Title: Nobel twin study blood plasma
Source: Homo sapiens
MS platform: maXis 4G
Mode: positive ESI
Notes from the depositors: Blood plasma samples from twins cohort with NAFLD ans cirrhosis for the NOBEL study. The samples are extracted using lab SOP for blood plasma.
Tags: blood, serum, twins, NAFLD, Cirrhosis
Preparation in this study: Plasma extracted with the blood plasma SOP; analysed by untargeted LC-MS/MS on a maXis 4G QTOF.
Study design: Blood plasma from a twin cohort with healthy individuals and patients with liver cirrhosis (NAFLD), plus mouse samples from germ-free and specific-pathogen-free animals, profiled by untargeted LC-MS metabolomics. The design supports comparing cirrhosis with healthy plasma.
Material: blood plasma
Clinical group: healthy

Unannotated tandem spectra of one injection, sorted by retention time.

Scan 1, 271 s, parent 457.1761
83.020 11
97.064 11
99.008 10
134.087 9
136.049 11
137.022 9
139.089 9
146.098 9
154.072 9
163.076 29
185.081 10
214.102 11
229.763 13
233.127 18
234.140 13
250.107 9
251.094 9
252.125 10
265.127 10
266.100 9
268.108 35
277.114 9
280.119 11
283.139 10
286.099 13
294.149 9
298.154 100
301.052 11
311.160 10
321.150 17
382.987 14
440.166 68
440.219 66
441.171 10
442.237 15
454.193 13

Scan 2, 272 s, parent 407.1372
85.030 2
159.114 2
167.073 2
228.018 4
229.030 2
230.037 15
231.036 2
232.032 8
239.097 2
242.029 2
258.032 39
259.036 11
260.028 12
261.033 2
267.015 2
286.027 67
287.029 14
288.023 23
289.027 2
306.041 2
314.071 2
316.054 2
317.134 2
318.053 32
319.061 3
320.051 15
321.053 4
346.081 24
347.080 3
348.082 7
364.097 14
365.096 3
366.108 2
368.892 2
390.130 3
407.138 100

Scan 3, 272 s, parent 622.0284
152.979 2
154.945 3
164.959 4
177.110 3
184.077 10
212.911 3
215.015 2
227.932 3
229.922 3
245.938 3
246.916 3
248.989 2
270.975 3
279.029 2
282.153 3
287.948 3
316.849 3
338.988 2
393.978 4
395.206 3
411.986 3
414.965 3
415.976 3
455.762 2
455.988 4
475.995 7
476.062 2
477.993 3
494.299 3
501.201 3
531.486 3
540.011 11
558.014 9
575.834 3
596.043 2
622.031 100

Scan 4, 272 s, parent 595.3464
104.106 71
119.052 11
125.008 15
150.093 13
158.942 10
184.074 100
202.943 11
211.100 11
212.092 13
231.100 11
254.034 11
258.113 11
259.078 14
271.925 9
302.115 12
318.178 10
324.145 14
344.170 15
345.179 26
351.314 15
379.238 10
396.725 16
406.963 13
413.143 16
424.036 12
458.425 12
459.651 13
470.278 30
474.213 12
521.007 10
567.373 11
574.312 24
576.335 31
592.338 40
593.321 34
595.345 46

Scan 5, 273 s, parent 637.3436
82.944 4
83.016 4
104.106 8
165.125 5
166.075 5
184.071 8
207.069 6
221.026 5
224.167 5
226.109 5
238.181 6
241.121 5
250.134 5
269.089 4
286.022 4
299.138 8
301.132 4
316.023 7
339.231 5
374.110 4
388.967 5
393.959 5
408.976 8
415.992 4
459.115 5
504.510 6
587.279 5
597.179 4
598.324 4
601.268 5
617.259 6
618.238 5
634.346 6
634.385 8
635.273 10
637.342 100

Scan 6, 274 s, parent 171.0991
81.071 12
84.963 14
125.095 9
128.049 16
130.007 12
143.997 8
146.998 14
150.012 14
161.069 13
165.068 11
171.098 100

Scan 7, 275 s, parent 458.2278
111.092 7
113.068 6
121.030 7
121.064 6
127.101 6
134.095 7
148.052 7
162.100 6
163.078 35
163.148 6
166.863 6
167.052 7
190.984 8
217.164 6
233.126 60
234.133 12
248.163 10
271.105 7
272.179 10
280.115 18
281.127 6
297.149 7
309.150 10
320.801 7
381.765 6
394.206 6
412.227 17
421.973 8
424.228 11
438.199 6
440.222 71
442.231 7
451.069 6
455.224 6
456.218 8
458.229 100

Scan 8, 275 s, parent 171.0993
88.952 8
102.992 7
103.077 13
113.939 6
131.927 8
139.990 7
146.033 3
147.069 8
149.935 6
152.001 3
153.049 7
165.002 8
167.982 10
171.100 100

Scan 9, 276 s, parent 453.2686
96.053 12
111.080 14
129.067 16
132.107 17
133.078 12
134.098 17
137.099 17
146.095 14
153.090 12
179.071 23
186.873 13
211.117 13
215.127 100
216.134 35
229.096 13
233.127 15
234.131 12
238.955 14
246.065 12
246.171 14
257.127 32
257.268 12
272.954 12
290.944 18
303.184 16
343.038 15
348.199 12
374.661 14
381.219 14
392.066 15
399.188 13
432.987 12
435.241 19
435.264 26
441.170 16
451.303 14

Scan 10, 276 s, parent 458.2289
121.062 7
123.092 6
126.052 7
132.060 7
134.097 22
137.067 7
152.071 7
153.066 9
163.076 52
173.097 8
178.930 7
205.134 14
213.087 8
233.127 87
234.132 29
252.127 11
277.903 7
280.114 17
288.170 10
299.022 9
314.875 6
326.097 7
337.157 7
338.985 6
344.137 7
351.022 7
384.064 7
394.217 10
412.216 17
424.219 9
440.176 9
440.224 100
441.227 25
442.232 9
456.212 18
458.232 80

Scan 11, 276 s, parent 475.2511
80.940 11
101.022 11
111.092 13
135.116 15
149.057 16
153.067 11
161.098 10
164.926 11
175.070 11
187.149 24
198.136 10
203.120 13
205.044 21
240.106 9
255.109 9
263.113 9
276.151 17
284.132 11
294.122 22
302.175 100
303.179 11
319.192 15
320.221 9
321.211 12
323.972 14
339.221 9
350.841 9
362.951 21
384.048 12
402.967 13
411.469 15
428.250 26
430.264 10
430.780 16
452.214 11
475.247 92

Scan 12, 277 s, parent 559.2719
158.028 6
175.074 10
176.923 7
177.030 8
179.022 7
184.074 7
201.116 8
212.102 8
227.041 9
227.117 6
266.936 10
279.120 6
280.976 10
288.174 12
297.135 9
299.917 7
303.119 7
314.172 10
315.118 7
336.149 6
351.102 8
367.045 11
407.061 7
407.137 9
412.173 7
415.171 7
456.738 6
469.473 9
498.487 7
519.499 7
520.505 7
522.072 7
539.097 7
539.462 9
541.198 9
559.272 100

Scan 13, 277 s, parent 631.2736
137.026 13
137.058 14
145.048 13
184.073 37
223.145 14
245.148 14
263.146 13
265.121 12
268.042 13
282.101 17
311.113 13
333.087 18
333.142 15
338.153 26
375.172 13
381.069 27
385.097 18
390.189 15
411.301 18
414.995 13
438.198 22
447.202 100
448.198 34
449.211 24
450.213 16
466.193 14
492.215 26
508.208 26
509.221 28
510.220 54
528.108 15
529.281 15
563.425 15
584.321 16
606.201 14
610.206 13

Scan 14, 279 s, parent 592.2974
91.053 10
104.101 19
125.003 14
136.112 10
159.114 11
166.089 11
169.091 11
184.074 100
199.152 12
216.130 10
221.087 16
230.154 11
242.095 14
255.178 11
255.204 25
257.998 11
260.039 12
273.225 19
301.211 14
332.063 11
337.194 10
340.088 13
356.223 10
365.176 11
365.996 10
391.149 10
414.251 11
461.051 11
532.273 36
533.272 20
554.281 11
562.030 12
574.276 16
574.318 10
590.306 22
592.303 81

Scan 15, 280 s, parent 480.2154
83.072 9
89.060 10
112.078 19
113.076 8
150.062 8
159.029 14
161.063 8
166.087 10
192.110 12
217.116 8
229.120 10
239.013 10
245.155 8
245.976 9
255.152 10
256.208 8
264.954 9
273.183 25
275.189 11
285.189 9
285.973 10
287.217 10
300.156 9
302.176 100
303.149 10
303.194 19
304.184 42
305.192 12
338.107 9
357.192 10
359.163 8
393.062 9
394.976 8
397.217 8
478.209 33
480.212 49

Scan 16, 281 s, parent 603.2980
129.101 3
164.927 3
184.079 5
211.089 3
215.117 5
239.122 4
253.135 4
264.103 3
287.108 3
288.171 9
292.789 4
299.138 24
300.141 7
303.128 8
304.007 4
323.223 3
333.031 5
334.243 3
337.185 4
343.768 4
348.217 3
359.107 3
365.238 4
369.093 3
380.110 3
388.227 3
412.224 11
415.474 4
439.041 3
455.061 3
493.163 4
498.706 3
555.364 4
600.249 4
601.279 5
603.297 100

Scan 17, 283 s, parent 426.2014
85.075 4
97.077 3
122.083 4
140.065 3
155.119 4
163.080 3
187.080 5
193.141 3
202.113 3
213.085 3
215.115 4
223.121 3
231.107 3
242.134 3
243.135 8
244.141 5
249.121 18
250.124 3
251.140 8
256.143 5
257.119 5
257.146 5
263.142 6
264.146 3
267.167 4
272.130 3
277.175 3
279.170 6
281.066 3
305.113 4
357.012 4
369.137 7
376.144 3
398.205 5
424.222 70
426.203 100

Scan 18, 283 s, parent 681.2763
152.074 13
157.131 8
171.092 7
188.105 8
222.047 8
228.124 9
238.083 7
238.106 8
241.084 9
266.131 7
268.120 9
285.120 10
299.141 100
300.145 38
301.151 14
332.113 9
333.207 8
335.112 7
360.057 8
365.148 12
369.137 13
372.893 7
379.185 8
405.077 7
429.164 65
430.105 11
430.168 46
472.211 7
514.589 13
516.303 8
530.069 10
542.390 8
548.032 7
631.237 16
639.244 7
650.236 9

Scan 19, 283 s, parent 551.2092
83.089 16
113.069 15
131.050 17
154.932 17
166.037 21
179.067 21
184.073 35
197.084 41
213.113 19
216.977 19
236.085 17
239.116 21
255.217 19
255.913 17
299.135 18
306.968 20
315.128 16
342.099 16
373.119 19
375.175 100
391.131 22
410.117 16
422.156 23
441.146 15
454.924 16
467.135 20
471.058 18
489.182 21
495.973 22
503.158 17
516.149 16
526.998 24
534.324 17
537.297 19
549.279 25
551.208 67

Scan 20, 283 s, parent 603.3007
95.084 17
104.109 20
162.991 16
182.024 16
199.146 16
215.121 15
222.029 16
231.989 20
241.089 17
245.077 17
245.155 15
249.118 47
273.181 17
275.020 17
287.116 20
288.166 22
298.067 15
337.208 15
354.033 17
375.926 15
377.107 17
396.420 20
412.223 51
413.225 39
435.144 19
450.107 15
459.329 15
471.178 23
490.062 15
500.960 19
518.865 15
523.204 17
561.231 15
588.300 16
600.259 23
603.298 100

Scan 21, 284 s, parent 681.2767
86.093 20
105.056 16
196.016 13
205.069 13
223.122 13
225.104 23
238.124 17
264.082 14
272.960 13
285.124 14
299.140 100
300.141 16
306.851 18
310.124 15
311.143 15
323.154 14
342.124 16
381.097 15
386.889 13
411.158 24
423.276 19
429.161 41
429.213 14
431.000 13
448.224 15
452.187 13
461.152 15
465.227 13
466.175 15
475.160 16
478.209 19
522.289 14
594.624 19
610.365 16
632.293 13
647.245 14

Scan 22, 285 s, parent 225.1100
95.086 100
107.084 38
124.122 31
131.000 38
135.028 53
135.077 42
146.015 38
152.975 49
163.113 46
163.941 49
163.976 16
168.975 42
178.057 95
183.113 43
184.029 38
191.104 31
198.149 49
204.099 14
218.911 42
221.081 19

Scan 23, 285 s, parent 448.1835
139.007 5
145.097 8
193.101 5
206.103 5
223.166 8
227.115 5
228.118 5
229.086 5
229.206 7
245.150 6
251.162 10
268.977 5
269.178 8
274.917 5
276.074 7
283.111 6
291.123 6
296.066 7
296.098 6
296.136 100
297.140 24
298.038 9
298.143 11
300.996 5
305.145 6
338.202 5
340.931 5
341.120 7
400.176 5
401.251 5
402.071 5
408.225 9
428.221 7
445.226 5
446.210 10
448.187 62

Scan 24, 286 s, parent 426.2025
121.029 2
122.097 2
125.070 2
134.095 8
135.040 2
146.094 3
149.060 3
153.060 2
193.109 2
203.117 4
215.120 2
220.098 4
236.030 2
242.127 3
243.140 7
246.164 2
249.123 14
250.133 3
256.142 4
261.122 13
262.127 2
263.105 2
272.176 4
274.156 7
275.155 2
277.124 6
288.170 6
301.100 2
305.113 27
306.120 5
369.138 2
398.203 17
399.218 4
424.154 2
424.222 28
426.204 100

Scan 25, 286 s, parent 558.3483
81.070 4
89.059 8
125.095 4
132.965 4
133.088 9
163.009 4
169.046 4
184.077 8
189.116 4
195.051 4
196.094 4
215.128 100
216.127 6
259.121 4
259.154 9
285.174 4
293.062 4
303.185 10
320.042 4
333.829 5
339.267 4
347.199 4
348.216 9
355.167 4
360.895 5
367.078 4
401.038 4
435.265 11
471.005 4
473.148 4
523.318 22
524.325 6
525.314 6
541.318 26
542.328 12
558.351 24

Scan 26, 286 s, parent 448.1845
85.101 3
107.086 5
115.034 3
163.147 3
171.003 3
175.039 3
184.082 3
189.022 3
189.090 3
206.990 3
212.084 3
213.119 3
235.092 4
242.099 3
248.166 3
250.984 3
253.140 3
264.126 3
269.187 3
279.245 3
282.862 3
288.117 3
290.856 3
294.842 3
296.085 3
296.138 100
297.138 16
298.142 5
314.093 3
315.149 3
345.070 3
355.080 3
366.650 3
377.016 3
408.215 4
448.182 43

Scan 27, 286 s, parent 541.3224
89.062 18
113.021 16
140.007 13
144.880 11
155.049 15
164.072 13
183.113 11
197.117 9
199.119 10
215.129 98
216.129 15
223.873 10
230.038 10
256.105 10
257.119 9
258.034 43
259.143 9
275.040 11
286.028 100
287.031 29
288.017 31
303.183 17
318.051 12
346.085 19
347.184 10
364.096 74
366.093 15
382.702 10
383.057 11
395.168 8
442.492 8
443.262 8
483.273 11
498.495 17
507.501 31
541.326 14

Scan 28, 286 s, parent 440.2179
122.033 9
123.042 9
132.090 9
133.090 8
143.064 8
149.060 9
151.075 9
163.076 15
173.005 8
207.032 8
211.111 8
217.027 18
224.127 18
235.016 10
245.154 30
249.132 13
251.145 10
252.124 66
253.089 8
253.127 10
258.134 9
261.119 11
263.914 8
272.181 11
279.130 14
303.101 10
337.205 9
348.076 9
352.060 13
385.246 9
391.854 9
422.205 12
424.147 9
426.221 16
438.209 28
440.220 100

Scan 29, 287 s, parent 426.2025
86.059 3
123.043 3
123.113 5
127.092 5
149.053 3
151.070 5
192.103 5
203.120 4
205.137 4
215.123 3
215.141 3
220.098 4
231.144 3
242.127 9
243.136 17
245.149 5
246.160 4
249.125 16
252.855 3
256.149 7
257.157 3
261.121 11
263.105 3
265.157 3
266.961 3
274.158 5
275.157 4
277.120 5
279.169 5
288.173 7
305.113 28
398.209 24
399.218 5
404.932 3
424.227 61
426.202 100

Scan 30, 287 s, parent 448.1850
132.081 7
145.937 8
151.036 8
168.100 11
173.138 10
195.037 7
201.096 9
205.050 9
207.032 9
209.081 8
236.933 9
242.143 10
243.096 7
249.029 9
253.091 9
258.054 7
265.195 7
282.904 10
286.992 9
289.113 8
296.138 100
297.137 12
298.132 8
312.194 8
314.151 10
315.117 8
321.199 7
331.219 10
345.190 7
351.899 9
377.975 9
414.318 7
428.111 8
445.220 8
446.212 12
448.191 64
